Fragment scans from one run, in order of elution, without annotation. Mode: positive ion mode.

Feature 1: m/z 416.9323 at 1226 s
strong (>30%): 212.9731
medium (5-30%): 194.9588 213.9760 234.9614 280.9668
weak (<5%): 128.0691 140.9817 186.0513 252.9594 281.9649 358.2169 381.2861 388.1842 415.3273

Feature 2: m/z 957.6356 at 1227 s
strong (>30%): 957.6485
medium (5-30%): 140.0731 156.0419 158.9591 216.9242 226.9511 280.9584 348.9512 416.9281 484.9233 552.9105 645.3528 688.8931 788.5228

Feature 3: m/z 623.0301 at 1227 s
strong (>30%): 212.9746 280.9618 477.9852 540.0068 558.0152 623.0302
medium (5-30%): 226.9531 289.9439 348.9499 393.9717 413.9805 415.9760 455.9856 475.9956

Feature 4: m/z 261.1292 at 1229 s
strong (>30%): 261.1291
medium (5-30%): 108.0422 118.0842 132.0851 141.0825 148.0664 167.0945 190.0944 212.9715 215.1255 234.1248
weak (<5%): 168.9965 203.1320 204.1278

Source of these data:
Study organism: Colostethus panamansis
Acquired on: maXis
Medium: R2A broth
Setting: ventral skin
Extract: ethyl acetate
Data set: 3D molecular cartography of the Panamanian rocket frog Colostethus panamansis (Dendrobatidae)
